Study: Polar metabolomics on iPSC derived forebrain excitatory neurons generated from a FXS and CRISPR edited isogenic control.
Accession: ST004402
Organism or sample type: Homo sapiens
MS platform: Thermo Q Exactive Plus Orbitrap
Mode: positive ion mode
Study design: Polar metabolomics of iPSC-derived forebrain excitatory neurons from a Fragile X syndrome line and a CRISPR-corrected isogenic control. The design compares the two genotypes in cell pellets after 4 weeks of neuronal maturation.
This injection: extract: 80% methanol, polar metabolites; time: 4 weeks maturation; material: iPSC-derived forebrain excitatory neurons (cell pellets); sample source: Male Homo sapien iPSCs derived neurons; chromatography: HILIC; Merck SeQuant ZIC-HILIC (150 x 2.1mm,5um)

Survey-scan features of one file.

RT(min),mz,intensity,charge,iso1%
14.18,198.087,1.8e4,-,-
14.18,290.269,1.7e4,-,-
14.20,235.080,2.7e4,-,-
14.20,260.880,2.7e4,-,-
14.20,173.128,2.5e4,-,-
14.20,113.091,2.0e4,-,-
14.20,206.190,1.9e4,-,-
14.20,229.235,1.9e4,-,-
14.20,153.066,1.9e4,-,-
14.23,120.091,3.8e4,-,-
14.23,197.129,2.8e4,-,-
14.23,212.164,2.2e4,-,-
14.25,373.322,2.4e4,-,-
14.25,213.215,2.1e4,-,-
14.25,148.087,2.0e4,-,-
14.25,260.011,1.9e4,-,-
14.28,100.112,4.5e5,-,-
14.28,118.082,6.9e4,-,-
14.28,212.084,5.6e4,-,-
14.28,88.073,2.9e4,-,-
14.28,192.102,2.5e4,-,-
14.28,74.117,2.4e4,-,-
14.30,166.098,2.6e4,-,-
14.30,183.168,2.2e4,-,-
14.30,83.050,2.1e4,-,-
14.33,278.202,2.6e4,-,-
14.33,252.159,1.9e4,-,-
14.33,190.134,1.9e4,-,-
14.33,187.144,1.8e4,-,-
14.35,74.095,1.0e5,-,-
14.35,167.107,2.7e4,-,-
14.35,112.112,2.6e4,-,-
14.35,130.032,2.0e4,-,-
14.35,122.060,1.8e4,-,-
14.37,70.066,2.7e5,-,-
14.37,118.082,6.4e4,-,-
14.37,242.907,3.1e4,-,-
14.37,87.100,2.5e4,-,-
14.37,192.175,1.8e4,-,-
14.37,195.968,1.8e4,-,-
14.37,115.055,1.6e4,-,-
14.37,199.170,1.3e4,-,-
14.40,100.112,4.5e5,-,-
14.40,341.880,2.1e4,-,-
14.40,94.045,2.1e4,-,-
14.40,126.103,2.0e4,-,-
14.40,121.076,1.8e4,-,-
14.40,203.970,1.5e4,-,-
14.42,74.099,9.4e4,-,-
14.42,127.098,6.0e4,-,-
14.42,200.201,2.7e4,-,-
14.42,98.985,2.2e4,-,-
14.42,174.112,1.8e4,-,-
14.45,143.118,3.2e4,-,-
14.45,137.107,3.0e4,-,-
14.45,146.154,2.8e4,-,-
14.45,171.157,2.4e4,-,-
14.45,240.170,2.1e4,-,-
14.45,167.090,2.0e4,-,-
14.45,177.127,1.9e4,-,-
14.45,209.165,1.6e4,-,-
14.47,86.097,3.4e5,-,-
14.47,124.041,1.1e5,-,-
14.47,187.108,2.3e4,-,-
14.47,186.149,2.2e4,-,-
14.47,200.164,2.0e4,-,-
14.47,212.081,2.0e4,-,-
14.47,365.105,1.9e4,-,-
14.49,140.069,4.8e4,-,-
14.49,209.154,2.1e4,-,-
14.49,143.011,2.0e4,-,-
14.49,235.080,1.8e4,-,-
14.49,121.101,1.6e4,-,-
14.52,155.107,2.8e4,-,-
14.52,314.269,2.2e4,-,-
14.52,179.154,1.8e4,-,-
14.54,149.082,1.9e4,-,-
14.54,220.920,1.8e4,-,-
14.54,267.173,1.8e4,-,-
14.57,212.087,4.1e4,-,-
14.57,226.904,2.4e4,-,-
14.57,376.848,2.1e4,-,-
14.59,146.980,3.5e5,-,-
14.59,128.954,2.6e5,-,-
14.59,96.064,3.3e4,-,-
14.59,131.082,2.8e4,-,-
14.62,83.050,2.4e4,-,-
14.62,285.181,2.4e4,-,-
14.62,185.128,2.3e4,-,-
14.62,203.107,2.3e4,-,-
14.64,190.134,3.0e4,-,-
14.64,212.164,2.7e4,-,-
14.64,223.119,2.3e4,-,-
14.66,238.180,2.5e4,-,-
14.66,134.081,2.4e4,-,-
14.66,228.196,2.4e4,-,-
14.66,153.066,2.3e4,-,-
14.66,174.112,2.1e4,-,-
14.66,244.902,2.1e4,-,-
14.69,120.091,3.2e4,-,-
14.69,242.999,2.8e4,-,-
14.69,182.118,2.2e4,-,-
14.69,135.077,2.1e4,-,-
14.69,89.073,1.9e4,-,-
14.69,129.070,1.7e4,-,-
14.71,70.066,2.2e5,-,-
14.71,118.092,3.0e4,-,-
14.71,107.049,2.6e4,-,-
14.71,108.056,2.5e4,-,-
14.71,142.052,2.3e4,-,-
14.71,84.064,2.1e4,-,-
14.71,154.098,2.0e4,-,-
14.71,203.956,1.5e4,-,-
14.74,235.180,3.2e4,-,-
14.74,84.056,2.0e4,-,-
14.74,212.109,2.0e4,-,-
14.76,88.074,2.5e4,-,-
14.76,123.092,2.4e4,-,-
14.76,159.076,1.7e4,-,-
14.79,100.025,2.7e4,-,-
14.81,124.041,1.0e5,-,-
14.81,201.123,2.4e4,-,-
14.81,328.223,1.7e4,-,-
14.83,131.118,4.3e5,-,-
14.83,118.083,5.9e4,-,-
14.83,234.149,2.7e4,-,-
14.83,118.098,2.3e4,-,-
14.83,261.121,2.1e4,-,-
14.83,177.127,1.6e4,-,-
14.86,96.081,4.5e5,1,9
14.86,70.066,3.0e5,-,-
14.86,212.212,2.3e5,1,12
14.86,185.165,1.4e5,-,-
14.86,120.091,3.9e4,-,-
14.86,158.137,3.2e4,-,-
14.86,116.127,3.2e4,-,-
14.86,146.165,1.9e4,-,-
14.86,260.880,1.9e4,-,-
14.86,311.269,1.7e4,-,-
14.86,170.081,1.6e4,-,-
14.88,97.992,3.3e5,-,-
14.88,183.168,2.8e4,-,-
14.88,120.056,2.2e4,-,-
14.88,118.074,2.1e4,-,-
14.88,267.173,2.1e4,-,-
14.88,98.985,1.9e4,-,-
14.91,173.128,2.0e4,-,-
14.91,142.142,1.9e4,-,-
14.95,127.123,2.8e4,-,-
14.95,198.123,2.3e4,-,-
14.95,153.066,1.9e4,-,-
14.98,124.041,1.0e5,-,-
14.98,120.091,4.1e4,-,-
14.98,148.087,2.5e4,-,-
14.98,200.165,2.2e4,-,-
14.98,251.200,2.0e4,-,-
15.00,183.113,2.0e4,-,-
15.00,146.137,2.0e4,-,-
15.03,382.865,2.7e4,-,-
15.03,105.074,2.6e4,-,-
15.03,134.081,2.4e4,-,-
15.03,297.242,2.0e4,-,-
15.03,181.097,2.0e4,-,-
15.03,140.986,1.9e4,-,-
15.05,228.196,2.3e4,-,-
15.05,235.180,2.2e4,-,-
15.05,184.133,2.0e4,-,-
15.05,212.081,1.9e4,-,-
15.05,184.889,1.8e4,-,-
15.08,95.061,4.5e5,-,-
15.08,118.091,6.5e4,-,-
15.08,283.165,2.8e4,-,-
15.08,204.007,2.2e4,-,-
15.08,185.128,2.1e4,-,-
15.08,186.149,1.8e4,-,-
15.08,144.985,1.6e4,-,-
15.10,115.054,3.0e4,-,-
15.12,209.165,2.0e4,-,-
15.12,199.170,2.0e4,-,-
15.15,87.100,2.5e4,-,-
15.15,168.077,1.7e4,-,-
15.15,184.169,1.6e4,-,-
15.15,212.109,1.6e4,-,-
15.17,141.051,1.6e5,-,-
15.17,203.184,2.5e4,-,-
15.17,171.157,2.2e4,-,-
15.17,149.082,2.0e4,-,-
15.17,290.269,1.8e4,-,-
15.17,113.035,1.8e4,-,-
15.20,205.004,2.6e4,-,-
15.20,149.071,2.5e4,-,-
15.20,228.123,1.9e4,-,-
15.20,285.181,1.8e4,-,-
15.20,119.049,1.6e4,-,-
15.22,118.082,6.2e4,-,-
15.22,120.091,3.7e4,-,-
15.22,116.962,2.3e4,-,-
15.22,257.148,1.5e4,-,-
15.25,140.069,2.5e4,-,-
15.25,203.107,1.7e4,-,-
15.27,192.175,2.8e4,-,-
15.27,124.938,2.4e4,-,-
15.27,154.097,2.1e4,-,-
15.27,203.956,2.0e4,-,-
15.27,130.032,1.9e4,-,-
15.27,175.131,1.7e4,-,-
15.29,179.118,2.4e4,-,-
15.29,97.084,2.3e4,-,-
15.29,162.907,1.9e4,-,-
15.29,118.069,1.9e4,-,-
15.29,170.093,1.9e4,-,-
15.32,84.056,1.9e4,-,-
15.34,204.007,1.9e4,-,-
15.34,89.073,1.6e4,-,-
15.37,120.091,4.4e4,-,-
15.37,180.138,2.6e4,-,-
15.39,119.086,1.5e5,-,-
15.39,198.001,2.7e4,-,-
15.39,137.107,2.2e4,-,-
15.39,174.112,1.9e4,-,-
15.41,220.920,2.1e4,-,-
15.44,146.154,2.9e4,-,-
15.44,183.975,2.7e4,-,-
15.44,94.045,1.9e4,-,-
15.46,74.117,2.8e4,-,-
15.46,85.051,2.5e4,-,-
15.46,142.052,2.1e4,-,-
15.49,104.107,3.2e5,-,-
15.49,70.066,2.4e5,-,-
15.49,87.100,2.6e4,-,-
15.49,234.149,2.2e4,-,-
15.49,269.247,2.1e4,-,-
15.51,120.091,4.1e4,-,-
15.51,108.081,2.3e4,-,-
15.51,190.134,1.9e4,-,-
15.51,184.170,1.8e4,-,-
15.51,76.104,1.7e4,-,-
15.54,97.992,3.4e5,-,-
15.54,232.169,2.8e4,-,-
15.54,160.116,2.6e4,-,-
15.54,244.902,2.1e4,-,-
15.54,314.269,2.0e4,-,-
15.54,199.170,1.8e4,-,-
15.56,95.061,4.1e5,-,-
15.56,131.082,3.4e4,-,-
15.56,166.098,2.8e4,-,-
15.56,167.082,2.1e4,-,-
15.56,220.887,1.6e4,-,-
15.58,154.098,2.0e4,-,-
15.61,118.082,6.2e4,-,-
15.61,205.004,2.7e4,-,-
15.61,84.056,2.5e4,-,-
15.61,122.060,2.0e4,-,-
15.61,275.175,1.7e4,-,-
15.61,98.985,1.5e4,-,-
15.63,70.066,2.4e5,-,-
15.63,187.108,2.6e4,-,-
15.63,183.113,2.0e4,-,-
15.63,220.170,1.9e4,-,-
15.66,140.070,2.6e4,-,-
15.66,128.090,2.3e4,-,-
15.66,119.093,1.8e4,-,-
15.68,135.077,3.5e4,-,-
15.68,240.170,1.9e4,-,-
15.71,116.962,2.2e4,-,-
15.71,183.168,2.0e4,-,-
15.71,229.235,2.0e4,-,-
15.71,316.188,1.9e4,-,-
15.71,116.127,1.8e4,-,-
15.71,212.033,1.7e4,-,-
15.73,100.112,4.5e5,-,-
15.73,104.107,3.1e5,-,-
15.73,124.041,9.6e4,-,-
15.73,180.138,2.6e4,-,-
15.73,133.086,2.5e4,-,-
15.73,227.102,2.4e4,-,-
15.73,186.149,2.2e4,-,-
15.73,252.159,2.0e4,-,-
15.73,137.107,1.9e4,-,-
15.73,146.165,1.8e4,-,-
15.75,184.133,2.6e4,-,-
15.75,276.974,2.4e4,-,-
15.75,242.907,2.4e4,-,-
15.75,158.137,2.2e4,-,-
15.75,260.880,2.0e4,-,-
15.75,181.097,2.0e4,-,-
15.75,194.154,1.8e4,-,-
15.75,188.092,1.6e4,-,-
15.78,74.118,2.6e4,-,-
15.78,120.056,2.4e4,-,-
15.78,140.070,2.2e4,-,-
15.78,235.180,2.0e4,-,-
15.78,262.144,2.0e4,-,-
15.78,115.054,1.9e4,-,-
15.80,167.093,2.0e4,-,-
15.83,300.891,2.6e4,-,-
15.83,240.108,2.0e4,-,-
15.85,133.105,2.2e4,-,-
15.85,136.112,1.4e4,-,-
15.87,74.090,3.7e4,-,-
15.87,118.099,2.4e4,-,-
15.87,174.112,2.0e4,-,-
15.87,220.920,1.9e4,-,-
15.87,264.855,1.7e4,-,-
15.90,100.112,4.4e5,-,-
15.92,74.061,2.3e5,-,-
15.92,365.105,2.0e4,-,-
15.92,118.069,2.0e4,-,-
15.95,227.200,2.7e4,-,-
15.95,236.995,2.4e4,-,-
15.95,300.983,2.0e4,-,-
15.97,118.083,5.1e4,-,-
15.97,120.091,4.1e4,-,-
15.97,242.999,1.5e4,-,-
16.00,240.170,1.9e4,-,-
16.00,190.134,1.6e4,-,-
16.00,177.127,1.4e4,-,-
16.02,86.097,3.1e5,-,-
16.02,166.098,2.9e4,-,-
16.02,205.004,2.7e4,-,-
16.02,112.112,2.5e4,-,-
16.02,213.148,2.2e4,-,-
16.02,206.190,1.8e4,-,-
16.04,126.103,2.4e4,-,-
16.04,300.891,2.1e4,-,-
16.04,118.074,2.1e4,-,-
16.04,183.975,1.9e4,-,-
16.07,124.041,9.4e4,-,-
16.07,162.112,2.2e4,-,-
16.07,197.017,2.0e4,-,-
16.09,74.117,2.7e4,-,-
16.09,251.070,2.6e4,-,-
16.12,212.085,5.5e4,-,-
16.12,84.064,1.8e4,-,-
16.14,118.081,5.8e4,-,-
16.14,141.091,2.4e4,-,-
16.14,77.071,2.2e4,-,-
16.16,146.165,2.2e4,-,-
16.16,199.108,1.9e4,-,-
16.21,184.170,2.1e4,-,-
16.21,126.078,2.0e4,-,-
16.24,97.992,3.4e5,-,-
16.24,128.954,3.1e5,-,-
16.24,163.098,2.2e4,-,-
16.24,251.200,2.0e4,-,-
16.24,96.056,2.0e4,-,-
16.29,285.181,2.8e4,-,-
16.29,153.077,2.4e4,-,-
16.29,275.175,2.1e4,-,-
16.29,137.059,2.0e4,-,-
16.29,190.134,1.7e4,-,-
16.29,276.188,1.5e4,-,-
16.31,129.070,2.6e4,-,-
16.31,230.175,2.2e4,-,-
16.31,197.154,1.7e4,-,-
16.33,74.118,2.6e4,-,-
16.33,126.128,1.9e4,-,-
